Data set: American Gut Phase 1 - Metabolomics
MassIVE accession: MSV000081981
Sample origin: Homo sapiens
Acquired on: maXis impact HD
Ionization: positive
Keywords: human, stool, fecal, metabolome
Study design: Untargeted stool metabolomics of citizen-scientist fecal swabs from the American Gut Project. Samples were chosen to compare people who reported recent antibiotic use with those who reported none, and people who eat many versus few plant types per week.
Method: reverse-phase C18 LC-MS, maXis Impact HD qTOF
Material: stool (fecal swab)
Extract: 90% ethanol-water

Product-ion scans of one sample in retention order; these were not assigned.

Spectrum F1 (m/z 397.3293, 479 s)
81.0720 -> 8
99.1183 -> 6
111.1099 -> 7
114.0996 -> 9
125.0851 -> 9
191.1736 -> 6
199.1138 -> 6
207.1755 -> 6
215.1784 -> 5
251.0550 -> 5
364.3362 -> 7
379.3228 -> 6
395.3291 -> 20
397.3282 -> 100

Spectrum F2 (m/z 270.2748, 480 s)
135.1131 -> 100
211.2410 -> 67

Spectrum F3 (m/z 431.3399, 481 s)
82.0753 -> 5
120.0787 -> 14
147.0645 -> 4
166.0754 -> 4
283.2673 -> 10
285.2531 -> 4
311.2328 -> 5
311.2950 -> 100
312.2987 -> 35
404.2455 -> 4
414.3369 -> 5
429.8096 -> 8

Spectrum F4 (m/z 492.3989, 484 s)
76.0804 -> 27
88.0475 -> 16
140.8825 -> 20
193.1925 -> 18
202.1643 -> 20
282.2800 -> 19
283.2405 -> 26
283.2629 -> 63
293.2414 -> 17
311.2942 -> 100
312.3050 -> 39
475.3633 -> 17
489.5168 -> 18
490.4346 -> 35

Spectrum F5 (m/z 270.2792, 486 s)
84.0826 -> 2
97.1007 -> 7
125.1274 -> 2
135.1123 -> 2
186.8771 -> 2
270.2767 -> 100

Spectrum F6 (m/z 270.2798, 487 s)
84.0789 -> 7
85.1012 -> 7
95.0898 -> 5
113.0612 -> 3
119.0870 -> 5
173.0631 -> 3
183.1817 -> 5
205.0669 -> 5
268.2590 -> 4
270.2809 -> 100

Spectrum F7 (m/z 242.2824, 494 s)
127.0441 -> 3
242.2861 -> 100

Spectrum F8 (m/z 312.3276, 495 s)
81.0706 -> 3
83.0887 -> 4
85.1000 -> 4
109.1002 -> 4
111.0799 -> 3
117.0727 -> 4
131.0862 -> 5
145.0970 -> 3
270.2889 -> 7
270.3180 -> 5
273.8547 -> 3
302.7827 -> 6
309.2004 -> 3
312.3251 -> 100

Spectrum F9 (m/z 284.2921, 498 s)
123.1180 -> 7
146.0651 -> 5
152.0558 -> 6
157.1006 -> 5
203.8825 -> 7
205.8766 -> 6
230.9113 -> 8
259.9017 -> 5
284.2960 -> 100

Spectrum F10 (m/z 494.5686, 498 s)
83.0096 -> 4
111.1162 -> 5
121.1003 -> 4
133.0828 -> 6
134.0868 -> 4
141.1726 -> 5
167.1767 -> 5
283.2544 -> 6
317.3149 -> 5
425.3016 -> 5
433.3241 -> 8
435.3673 -> 5
491.3627 -> 5
494.5677 -> 100

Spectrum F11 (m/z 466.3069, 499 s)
89.0615 -> 95
99.8784 -> 57
126.0257 -> 81
151.0983 -> 54
157.1052 -> 75
179.1777 -> 75
191.1834 -> 48
207.0314 -> 48
283.2598 -> 48
419.3635 -> 54
447.3244 -> 49
447.3813 -> 51
448.4138 -> 48
466.3129 -> 100

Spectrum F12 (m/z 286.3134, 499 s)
115.0764 -> 49
167.0798 -> 100
169.0979 -> 51
175.0630 -> 62
176.0768 -> 90
241.2678 -> 69
268.2098 -> 51
284.2786 -> 49
284.3223 -> 77

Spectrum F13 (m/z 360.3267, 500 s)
89.0608 -> 11
107.0478 -> 5
111.1146 -> 6
119.0605 -> 7
125.1328 -> 6
145.0717 -> 7
167.1285 -> 6
183.0020 -> 5
186.1028 -> 5
249.1948 -> 7
269.2885 -> 7
342.2890 -> 10
344.9969 -> 6
360.3237 -> 100

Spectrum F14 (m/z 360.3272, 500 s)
81.0357 -> 8
97.0973 -> 8
109.0999 -> 10
137.0833 -> 9
137.1310 -> 8
163.1413 -> 12
172.1067 -> 10
192.1370 -> 9
195.0995 -> 8
200.1399 -> 10
223.1433 -> 8
235.1703 -> 8
258.0912 -> 8
360.3224 -> 100

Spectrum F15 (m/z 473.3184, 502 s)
249.0673 -> 57
250.0724 -> 8
305.1310 -> 49
306.1319 -> 7
361.1926 -> 100
362.1941 -> 21
417.2545 -> 53
418.2588 -> 12
419.2675 -> 4
471.3327 -> 10
473.3200 -> 69

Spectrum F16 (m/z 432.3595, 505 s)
98.9856 -> 6
109.1033 -> 5
151.0730 -> 9
152.0830 -> 5
164.0821 -> 38
189.0898 -> 9
191.1066 -> 100
192.1106 -> 19
414.3496 -> 4
415.3507 -> 5
432.3586 -> 68

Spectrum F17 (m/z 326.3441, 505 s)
81.0733 -> 7
111.1165 -> 8
115.0718 -> 5
126.1296 -> 5
160.1192 -> 5
172.1724 -> 4
180.0559 -> 5
184.1995 -> 5
187.1425 -> 5
201.1600 -> 5
284.2934 -> 62
285.3022 -> 8
286.3095 -> 10
326.3424 -> 100

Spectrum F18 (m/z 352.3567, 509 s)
83.0713 -> 7
86.0982 -> 8
100.0741 -> 8
161.1312 -> 7
182.1509 -> 9
187.0593 -> 9
196.1158 -> 9
215.1629 -> 8
312.3274 -> 17
335.2702 -> 7
350.1858 -> 9
350.2266 -> 9
350.3425 -> 45
352.3544 -> 100

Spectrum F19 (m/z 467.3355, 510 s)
84.8901 -> 3
127.0766 -> 3
133.0883 -> 2
177.0953 -> 2
211.2012 -> 2
225.1640 -> 2
227.1446 -> 2
250.9157 -> 2
349.2342 -> 2
385.3404 -> 2
407.2133 -> 2
446.3613 -> 3
464.3822 -> 4
467.3347 -> 100

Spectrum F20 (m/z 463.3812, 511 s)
109.1003 -> 10
119.0860 -> 10
127.0730 -> 11
139.0783 -> 21
177.0889 -> 19
239.1584 -> 12
311.2964 -> 100
312.2987 -> 11
345.3584 -> 12
417.3759 -> 9
445.3636 -> 15
447.4084 -> 11
461.3824 -> 10
463.3774 -> 50

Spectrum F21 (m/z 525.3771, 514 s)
207.2072 -> 5
257.1891 -> 7
311.2938 -> 6
345.3538 -> 5
375.2625 -> 4
450.4605 -> 4
462.3487 -> 3
497.4057 -> 4
522.3823 -> 10
522.5970 -> 79
523.4832 -> 4
523.5546 -> 6
523.6056 -> 61
525.3738 -> 100

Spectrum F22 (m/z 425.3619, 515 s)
86.1004 -> 5
87.0791 -> 4
114.1418 -> 5
125.1280 -> 5
135.1173 -> 4
160.0877 -> 5
171.1159 -> 4
195.1258 -> 4
275.2711 -> 4
366.2907 -> 4
366.3137 -> 4
367.3495 -> 4
423.3375 -> 4
425.3575 -> 100

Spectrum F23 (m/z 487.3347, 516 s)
97.0992 -> 10
177.1045 -> 10
263.0818 -> 30
265.0859 -> 10
295.2116 -> 10
311.2937 -> 13
319.1458 -> 44
320.1523 -> 11
375.2100 -> 100
376.2089 -> 25
423.3212 -> 10
431.2618 -> 45
485.3500 -> 16
485.4106 -> 14

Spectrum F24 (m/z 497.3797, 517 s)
160.0705 -> 4
317.3181 -> 4
494.5660 -> 100
495.4565 -> 5
495.5713 -> 39
497.3826 -> 75

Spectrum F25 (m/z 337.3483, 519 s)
85.0661 -> 5
85.1021 -> 11
88.8960 -> 9
97.1014 -> 10
100.0746 -> 7
109.1006 -> 8
114.0884 -> 6
123.1176 -> 5
139.1167 -> 6
161.0925 -> 6
303.3044 -> 6
321.3143 -> 5
335.3302 -> 6
337.3459 -> 100

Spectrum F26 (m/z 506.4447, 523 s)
256.2640 -> 17
257.2665 -> 8
284.2916 -> 6
311.2893 -> 5
339.3257 -> 100
340.3311 -> 21
489.4235 -> 8
504.2828 -> 6

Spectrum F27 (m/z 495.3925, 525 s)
98.9842 -> 100
116.9934 -> 5
267.1709 -> 19
435.3605 -> 20
436.3606 -> 5
457.3344 -> 5

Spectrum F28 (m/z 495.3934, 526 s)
98.9840 -> 100
116.9932 -> 10
267.1715 -> 20
435.3590 -> 25
436.3611 -> 8
457.3427 -> 10
493.2295 -> 4

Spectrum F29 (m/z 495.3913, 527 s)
98.9843 -> 100
116.9947 -> 11
267.1714 -> 20
435.3614 -> 17
436.3639 -> 8

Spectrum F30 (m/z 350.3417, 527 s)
87.0698 -> 5
138.0893 -> 8
140.1055 -> 5
192.9212 -> 2
239.1815 -> 4
268.3097 -> 2
350.3434 -> 100

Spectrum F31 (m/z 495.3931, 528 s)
98.9841 -> 100
116.9938 -> 6
267.1686 -> 17
435.3596 -> 22
436.3590 -> 6

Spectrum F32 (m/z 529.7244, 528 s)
117.0944 -> 68
146.1123 -> 33
151.1515 -> 12
175.1326 -> 45
185.1864 -> 16
188.1149 -> 14
189.1362 -> 13
233.1788 -> 50
307.2727 -> 14
412.9369 -> 13
492.4767 -> 17
510.4835 -> 18
527.4250 -> 100
527.5386 -> 13

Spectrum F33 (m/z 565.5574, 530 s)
175.1332 -> 21
265.2469 -> 23
281.2943 -> 20
282.2820 -> 73
283.2674 -> 24
299.2988 -> 15
309.3191 -> 18
310.3084 -> 100
311.2964 -> 58
312.3047 -> 16
327.3372 -> 20
377.2154 -> 18
562.3401 -> 22
562.4865 -> 21

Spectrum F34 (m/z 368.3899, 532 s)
110.1011 -> 4
135.1209 -> 5
161.1306 -> 4
163.0970 -> 3
172.1694 -> 9
200.2015 -> 5
214.2156 -> 4
232.9511 -> 6
257.2676 -> 4
285.2901 -> 5
296.3330 -> 6
366.3229 -> 7
366.3668 -> 12
368.3909 -> 100

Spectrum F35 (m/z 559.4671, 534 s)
117.0903 -> 22
124.0865 -> 68
125.0912 -> 25
147.1205 -> 17
149.1314 -> 11
245.2180 -> 11
257.2206 -> 14
277.2188 -> 20
339.3358 -> 17
357.2815 -> 14
447.3471 -> 16
540.5205 -> 12
557.4709 -> 15
559.4728 -> 100

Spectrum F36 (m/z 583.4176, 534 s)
101.0965 -> 4
117.0903 -> 5
187.1450 -> 4
199.1473 -> 4
215.1360 -> 4
257.1953 -> 7
264.2688 -> 5
283.2595 -> 6
335.2795 -> 5
563.5310 -> 4
580.4412 -> 6
580.5089 -> 4
581.4479 -> 15
583.4186 -> 100

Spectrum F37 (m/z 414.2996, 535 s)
105.0720 -> 9
145.0998 -> 8
149.1301 -> 6
151.0739 -> 14
165.0944 -> 6
177.1661 -> 12
187.1477 -> 7
201.1530 -> 7
205.1236 -> 10
215.1849 -> 14
243.1684 -> 7
339.2735 -> 11
412.4127 -> 9
414.2967 -> 100

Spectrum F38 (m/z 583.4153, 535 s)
81.0325 -> 6
89.0599 -> 10
133.0866 -> 8
177.1124 -> 6
229.2170 -> 6
259.1675 -> 6
280.3002 -> 7
283.2821 -> 7
317.2899 -> 7
335.2850 -> 10
450.3746 -> 7
509.4188 -> 7
581.4496 -> 7
583.4209 -> 100

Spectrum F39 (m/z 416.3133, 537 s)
76.0399 -> 15
93.0695 -> 20
151.0782 -> 53
159.1192 -> 25
160.1241 -> 20
192.1103 -> 18
199.1402 -> 20
213.1262 -> 16
321.2617 -> 16
323.2694 -> 22
339.2672 -> 23
340.2712 -> 23
341.2894 -> 24
414.2984 -> 100

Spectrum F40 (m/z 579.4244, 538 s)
117.0891 -> 5
282.2803 -> 4
321.2743 -> 4
390.3492 -> 5
541.4592 -> 5
559.4766 -> 24
560.4756 -> 11
561.4853 -> 4
563.4903 -> 9
564.5642 -> 4
576.4647 -> 5
576.5790 -> 3
577.4901 -> 11
579.4240 -> 100

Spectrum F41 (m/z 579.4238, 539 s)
84.0646 -> 7
131.0714 -> 6
173.1357 -> 6
226.1741 -> 6
265.2411 -> 7
279.2377 -> 10
475.3859 -> 8
559.4577 -> 18
560.4957 -> 10
561.4949 -> 15
562.5010 -> 6
576.4433 -> 6
577.4315 -> 8
579.4208 -> 100

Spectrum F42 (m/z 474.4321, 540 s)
98.9840 -> 100
116.9928 -> 7
267.1730 -> 25
435.3588 -> 20
471.3293 -> 5
474.4308 -> 40

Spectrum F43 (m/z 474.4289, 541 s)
98.9843 -> 100
116.9936 -> 9
251.0534 -> 6
267.1731 -> 17
435.3585 -> 21
436.3629 -> 4
474.4313 -> 44

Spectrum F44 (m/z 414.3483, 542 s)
85.1064 -> 4
109.0983 -> 5
137.0138 -> 4
150.0643 -> 9
151.0742 -> 50
152.0807 -> 7
161.1348 -> 6
165.0872 -> 5
191.1062 -> 20
192.1060 -> 6
205.1203 -> 13
239.1750 -> 7
412.3782 -> 5
414.3476 -> 100

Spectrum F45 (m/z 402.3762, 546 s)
111.1152 -> 8
119.0763 -> 6
132.0781 -> 5
133.0767 -> 8
145.0999 -> 8
150.0936 -> 56
151.0968 -> 12
191.1080 -> 7
207.1596 -> 6
386.3129 -> 5
387.4045 -> 5
400.3114 -> 5
400.3566 -> 6
402.3731 -> 100

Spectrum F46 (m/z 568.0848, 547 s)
175.1342 -> 8
265.2513 -> 7
281.2978 -> 16
282.2802 -> 89
283.2773 -> 19
299.3054 -> 16
309.3240 -> 14
310.3120 -> 100
311.3147 -> 19
312.3202 -> 6
327.3385 -> 17
328.3404 -> 8
565.5675 -> 69
566.5707 -> 49

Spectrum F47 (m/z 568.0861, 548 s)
117.0903 -> 15
175.1317 -> 11
233.1697 -> 13
281.2951 -> 12
282.2787 -> 83
283.2781 -> 27
299.3061 -> 21
309.3261 -> 12
310.3113 -> 100
311.3139 -> 29
327.3350 -> 11
565.5085 -> 8
565.5645 -> 94
566.5689 -> 42

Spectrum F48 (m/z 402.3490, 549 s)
83.0838 -> 2
97.1002 -> 2
98.1045 -> 1
123.0407 -> 2
136.0523 -> 7
137.0596 -> 25
138.0664 -> 10
149.0586 -> 2
150.0656 -> 3
177.0900 -> 21
178.0950 -> 3
191.1058 -> 2
400.3671 -> 1
402.3484 -> 100

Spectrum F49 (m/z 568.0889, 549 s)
117.0890 -> 18
175.1305 -> 14
265.2528 -> 8
281.2922 -> 9
282.2791 -> 98
283.2828 -> 26
299.3074 -> 15
300.3058 -> 10
309.3260 -> 15
310.3103 -> 100
311.3137 -> 24
327.3397 -> 20
565.5679 -> 61
566.5712 -> 35

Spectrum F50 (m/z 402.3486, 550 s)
121.0627 -> 2
123.0447 -> 1
136.0507 -> 10
137.0591 -> 26
138.0670 -> 12
149.0616 -> 2
149.0943 -> 3
150.0671 -> 4
151.0754 -> 1
163.0769 -> 4
177.0903 -> 23
178.0944 -> 3
191.1064 -> 2
402.3491 -> 100

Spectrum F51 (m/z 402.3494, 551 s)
85.1002 -> 1
121.0654 -> 1
136.0531 -> 6
137.0601 -> 23
138.0665 -> 13
139.0697 -> 1
150.0693 -> 2
151.0728 -> 1
163.0749 -> 4
177.0910 -> 18
178.0946 -> 2
191.1060 -> 2
192.1110 -> 1
402.3486 -> 100

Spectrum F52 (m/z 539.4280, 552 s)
142.0223 -> 4
179.1520 -> 2
270.2803 -> 4
281.2902 -> 2
282.2776 -> 10
299.3074 -> 3
520.5253 -> 3
522.4885 -> 4
523.4633 -> 3
524.5093 -> 3
536.5091 -> 3
537.5008 -> 4
537.5410 -> 5
539.4280 -> 100

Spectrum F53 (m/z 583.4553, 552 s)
117.0903 -> 9
175.1345 -> 2
186.1242 -> 1
215.1466 -> 4
233.1685 -> 2
244.1670 -> 4
273.1857 -> 2
283.2590 -> 2
291.2182 -> 2
580.5533 -> 2
581.2784 -> 1
581.4536 -> 3
581.5541 -> 1
583.4557 -> 100

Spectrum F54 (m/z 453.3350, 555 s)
98.9836 -> 46
113.1343 -> 3
131.0656 -> 3
187.0359 -> 55
188.0370 -> 3
205.0455 -> 6
267.1748 -> 8
268.1690 -> 5
322.3232 -> 3
435.3594 -> 8
436.3626 -> 3
450.3676 -> 3
451.3648 -> 4
453.3315 -> 100

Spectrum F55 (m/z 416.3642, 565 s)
123.0806 -> 2
135.0790 -> 2
150.0679 -> 8
151.0750 -> 49
152.0793 -> 8
164.0830 -> 2
177.0911 -> 4
191.1055 -> 12
205.1213 -> 3
414.2957 -> 2
416.3645 -> 100

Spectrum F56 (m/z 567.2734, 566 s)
98.9866 -> 19
132.1010 -> 16
159.1166 -> 14
282.2789 -> 66
283.2652 -> 21
309.3265 -> 19
310.3079 -> 100
311.3062 -> 19
327.3360 -> 20
438.3507 -> 45
531.5518 -> 21
564.4920 -> 19
565.3411 -> 14
565.5738 -> 62

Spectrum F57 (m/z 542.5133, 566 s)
135.1150 -> 7
240.2681 -> 10
251.0016 -> 12
252.2669 -> 34
253.2715 -> 8
270.2780 -> 48
288.2884 -> 10
506.5027 -> 13
517.3051 -> 9
524.5030 -> 90
525.5093 -> 29
526.5193 -> 8
540.3223 -> 8
542.5177 -> 100

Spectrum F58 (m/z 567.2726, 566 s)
281.2951 -> 17
282.2818 -> 100
283.2732 -> 21
298.3074 -> 12
299.3054 -> 16
310.3064 -> 46
327.3373 -> 17
438.3499 -> 42
439.3472 -> 16
564.3570 -> 21
564.4987 -> 28
564.9045 -> 12
565.4053 -> 17
565.5671 -> 36

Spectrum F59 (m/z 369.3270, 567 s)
132.0858 -> 7
172.0956 -> 14
174.1100 -> 12
187.1206 -> 38
188.1237 -> 14
193.1969 -> 5
213.1347 -> 7
218.1606 -> 6
239.1521 -> 7
293.2087 -> 6
298.3185 -> 12
351.2068 -> 7
367.1890 -> 6
369.3279 -> 100

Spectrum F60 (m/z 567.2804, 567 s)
282.2766 -> 100
283.2857 -> 24
299.3175 -> 18
309.3259 -> 17
310.3103 -> 66
311.3027 -> 16
327.3410 -> 36
438.3466 -> 75
439.3500 -> 28
564.4913 -> 19
565.3416 -> 25
565.4103 -> 20
565.4989 -> 14
565.5645 -> 61

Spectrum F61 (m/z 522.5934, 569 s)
85.1018 -> 4
131.1074 -> 4
203.1783 -> 5
211.1133 -> 4
264.2679 -> 6
265.2804 -> 7
311.2755 -> 4
479.3256 -> 10
506.4946 -> 12
520.4561 -> 4
520.5001 -> 4
520.5411 -> 4
520.5852 -> 5
522.5983 -> 100

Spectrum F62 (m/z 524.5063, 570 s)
264.2667 -> 28
265.2716 -> 5
282.2771 -> 6
506.4953 -> 27
507.4926 -> 9
522.5168 -> 7
522.5974 -> 100

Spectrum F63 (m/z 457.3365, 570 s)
98.9859 -> 4
155.0196 -> 8
187.0856 -> 5
289.1468 -> 5
313.3378 -> 7
318.3165 -> 4
415.2320 -> 4
427.3497 -> 4
455.3322 -> 17
457.3418 -> 100

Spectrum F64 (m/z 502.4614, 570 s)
95.0877 -> 8
169.0786 -> 7
170.0791 -> 6
194.1161 -> 8
195.1199 -> 6
214.1158 -> 7
250.1839 -> 7
252.1841 -> 5
457.2785 -> 8
481.3972 -> 7
485.3974 -> 6
499.3635 -> 9
500.4814 -> 38
502.4688 -> 100

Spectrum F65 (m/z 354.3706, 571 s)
95.0851 -> 4
119.0843 -> 6
121.0981 -> 5
179.0981 -> 7
207.2079 -> 8
208.1588 -> 5
210.8282 -> 4
221.1555 -> 7
247.1652 -> 4
336.2080 -> 8
352.2865 -> 6
352.3260 -> 5
354.3742 -> 100

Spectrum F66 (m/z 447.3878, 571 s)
98.9850 -> 11
117.9122 -> 12
135.0865 -> 14
139.0758 -> 20
149.1342 -> 11
165.0896 -> 48
203.1390 -> 10
247.1702 -> 10
399.2284 -> 18
427.3509 -> 22
429.3734 -> 14
445.2374 -> 100
445.2940 -> 10
445.3671 -> 43

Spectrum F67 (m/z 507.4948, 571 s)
99.0811 -> 22
157.1274 -> 36
163.1502 -> 21
252.2759 -> 21
253.2741 -> 25
264.2652 -> 41
266.2838 -> 24
342.2789 -> 29
473.9073 -> 27
504.2842 -> 26
504.3452 -> 43
504.4633 -> 49
505.2697 -> 26
505.3388 -> 100

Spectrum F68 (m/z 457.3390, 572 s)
85.1019 -> 5
97.1008 -> 6
211.0249 -> 5
211.1480 -> 5
329.2592 -> 5
397.3784 -> 5
403.2377 -> 5
411.2846 -> 5
413.3766 -> 7
414.3832 -> 5
417.4174 -> 6
454.8822 -> 5
455.3315 -> 9
457.3440 -> 100

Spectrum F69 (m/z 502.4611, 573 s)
89.0527 -> 3
138.0580 -> 2
194.1191 -> 5
198.1848 -> 2
251.1803 -> 2
305.2954 -> 2
332.2123 -> 2
399.2399 -> 3
457.2803 -> 2
457.3366 -> 3
485.3448 -> 3
500.3584 -> 4
500.4841 -> 9
502.4622 -> 100

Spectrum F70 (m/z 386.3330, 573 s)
117.0679 -> 40
133.1034 -> 51
230.1529 -> 100
245.1949 -> 73
315.3187 -> 40
338.3358 -> 73
338.3640 -> 67
341.2035 -> 48
345.9447 -> 62
356.2879 -> 51
370.3272 -> 41
374.8267 -> 51
384.2822 -> 67
384.6577 -> 40

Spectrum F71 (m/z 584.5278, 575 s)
252.2681 -> 56
253.2711 -> 20
265.2474 -> 14
266.2572 -> 12
283.2619 -> 29
524.5033 -> 88
525.5090 -> 23
566.5118 -> 66
567.5025 -> 20
581.5089 -> 15
582.4507 -> 22
582.5546 -> 13
582.8661 -> 12
584.5245 -> 100

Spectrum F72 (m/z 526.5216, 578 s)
242.2499 -> 10
254.2868 -> 11
256.2618 -> 8
264.2620 -> 9
266.2849 -> 15
270.2726 -> 14
284.2922 -> 19
490.4988 -> 8
508.5060 -> 84
509.5143 -> 26
510.5106 -> 11
523.6007 -> 23
524.6028 -> 18
526.5176 -> 100

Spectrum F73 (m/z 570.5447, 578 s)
238.2479 -> 17
257.2685 -> 10
266.2784 -> 18
284.2937 -> 32
285.2945 -> 16
298.3144 -> 16
510.4839 -> 22
511.4966 -> 12
550.5214 -> 15
552.5366 -> 63
553.5457 -> 15
568.4756 -> 13
568.5195 -> 23
570.5483 -> 100

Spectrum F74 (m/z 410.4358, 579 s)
89.0587 -> 6
123.1164 -> 17
161.0929 -> 7
164.1113 -> 7
175.1036 -> 7
186.1810 -> 6
253.1965 -> 6
285.8338 -> 7
293.2804 -> 7
316.3785 -> 8
349.2365 -> 6
393.2891 -> 11
408.4136 -> 7
410.4344 -> 100

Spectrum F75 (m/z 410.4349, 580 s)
109.0657 -> 10
145.0989 -> 5
177.1607 -> 5
186.1857 -> 8
199.1423 -> 5
201.2064 -> 5
261.1866 -> 9
267.2084 -> 5
270.2775 -> 8
276.2775 -> 9
298.3112 -> 5
382.9127 -> 6
408.4128 -> 5
410.4367 -> 100

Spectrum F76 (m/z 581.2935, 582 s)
81.0698 -> 9
133.0826 -> 10
252.2806 -> 19
264.2690 -> 13
283.2580 -> 11
452.3626 -> 100
453.3632 -> 62
521.3929 -> 11
524.4976 -> 30
548.5449 -> 10
578.4465 -> 27
578.5541 -> 11
579.5545 -> 10
581.2930 -> 18

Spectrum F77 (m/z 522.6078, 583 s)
98.9834 -> 25
240.2750 -> 17
242.2490 -> 62
252.2760 -> 15
270.2798 -> 52
284.2923 -> 59
311.2989 -> 15
312.2949 -> 20
490.4933 -> 27
502.5204 -> 16
503.4004 -> 16
504.4184 -> 31
508.5040 -> 100
520.4137 -> 16

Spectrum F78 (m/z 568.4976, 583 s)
251.2386 -> 50
281.2939 -> 51
282.2712 -> 57
284.2991 -> 96
299.3028 -> 60
308.3019 -> 38
311.2940 -> 38
326.2708 -> 55
534.5173 -> 47
552.5423 -> 85
553.5269 -> 35
565.5587 -> 100
566.5649 -> 61
566.6085 -> 50

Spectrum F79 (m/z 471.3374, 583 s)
89.0625 -> 10
141.0877 -> 10
248.1170 -> 8
258.1518 -> 7
353.1525 -> 14
415.2187 -> 7
426.2747 -> 7
427.2710 -> 7
428.3799 -> 8
450.4173 -> 7
468.0120 -> 7
468.5386 -> 12
469.3611 -> 8
471.3327 -> 100

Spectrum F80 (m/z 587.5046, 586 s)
250.0590 -> 13
251.1665 -> 12
423.2483 -> 16
433.2742 -> 11
467.4021 -> 12
474.3039 -> 31
475.3214 -> 17
530.3645 -> 16
558.0113 -> 22
584.4836 -> 17
584.5467 -> 17
584.8453 -> 13
585.4940 -> 34
587.5076 -> 100

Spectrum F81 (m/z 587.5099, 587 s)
206.1953 -> 12
213.1757 -> 12
281.3047 -> 21
335.7829 -> 12
418.2522 -> 15
474.3112 -> 14
524.4706 -> 19
566.3531 -> 12
566.5717 -> 11
585.0677 -> 11
585.4037 -> 16
585.4371 -> 15
585.5020 -> 19
587.5020 -> 100

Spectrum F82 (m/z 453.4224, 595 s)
75.0625 -> 5
98.9847 -> 16
156.1353 -> 4
157.1218 -> 7
177.9204 -> 4
227.2080 -> 6
270.3087 -> 4
296.3302 -> 5
325.2565 -> 5
411.2781 -> 5
435.3499 -> 4
450.4173 -> 13
453.4211 -> 100

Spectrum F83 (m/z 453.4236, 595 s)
98.9820 -> 24
157.1203 -> 5
183.0968 -> 5
205.0484 -> 6
231.1836 -> 4
267.1687 -> 4
330.1372 -> 5
367.3192 -> 5
391.2178 -> 4
407.2936 -> 4
435.3521 -> 15
451.2218 -> 8
451.3939 -> 10
453.4182 -> 100

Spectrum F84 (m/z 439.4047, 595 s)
87.0443 -> 30
98.9864 -> 29
100.9878 -> 16
116.9933 -> 10
235.2466 -> 9
242.2846 -> 7
261.1720 -> 9
285.2289 -> 12
361.4167 -> 13
437.1891 -> 13
437.2471 -> 10
437.3006 -> 13
437.3973 -> 7
439.4054 -> 100

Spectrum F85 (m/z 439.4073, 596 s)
87.0450 -> 5
98.9868 -> 7
110.0533 -> 4
116.9929 -> 4
161.1045 -> 4
185.1203 -> 5
231.2082 -> 5
300.2270 -> 5
420.3800 -> 6
421.3490 -> 9
436.3969 -> 11
437.2401 -> 19
437.3986 -> 5
439.4041 -> 100

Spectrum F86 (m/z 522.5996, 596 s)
77.8755 -> 4
177.1121 -> 4
264.2751 -> 5
270.3150 -> 9
271.3269 -> 5
326.3442 -> 4
435.4371 -> 5
479.3335 -> 5
504.2462 -> 4
504.3149 -> 4
506.5211 -> 13
520.5170 -> 6
520.5887 -> 8
522.5975 -> 100

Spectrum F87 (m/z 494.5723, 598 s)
85.0278 -> 4
98.9834 -> 5
166.1586 -> 4
187.0375 -> 5
242.2598 -> 5
283.2305 -> 4
321.1436 -> 4
375.2619 -> 4
444.5182 -> 4
454.3372 -> 4
474.5324 -> 5
492.5103 -> 7
492.5449 -> 4
494.5694 -> 100

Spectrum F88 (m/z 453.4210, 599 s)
98.9840 -> 7
135.9724 -> 5
157.1231 -> 8
186.1243 -> 3
187.0395 -> 3
191.1545 -> 4
267.1685 -> 3
435.3487 -> 3
435.3864 -> 6
438.3304 -> 4
449.8136 -> 5
450.4176 -> 3
451.5021 -> 3
453.4218 -> 100

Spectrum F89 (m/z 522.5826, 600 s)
133.1015 -> 27
145.0994 -> 22
147.1196 -> 27
264.2634 -> 43
291.8254 -> 44
404.3914 -> 21
407.0022 -> 22
428.2407 -> 24
460.4447 -> 28
479.3186 -> 100
504.1315 -> 30
507.4115 -> 34
520.5092 -> 39
520.5675 -> 24

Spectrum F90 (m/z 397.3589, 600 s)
171.0903 -> 4
172.0995 -> 7
186.1128 -> 3
187.1225 -> 20
199.0716 -> 4
199.1193 -> 4
283.2211 -> 3
324.2650 -> 6
345.1844 -> 4
353.2319 -> 5
395.2095 -> 8
395.3081 -> 4
395.3455 -> 3
397.3576 -> 100

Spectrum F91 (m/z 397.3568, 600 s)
89.0616 -> 5
130.0628 -> 5
174.1153 -> 5
186.1180 -> 7
187.1219 -> 40
188.1248 -> 6
199.0699 -> 14
199.1225 -> 9
200.1170 -> 5
200.1337 -> 5
213.1358 -> 7
286.9695 -> 7
321.3158 -> 5
397.3561 -> 100
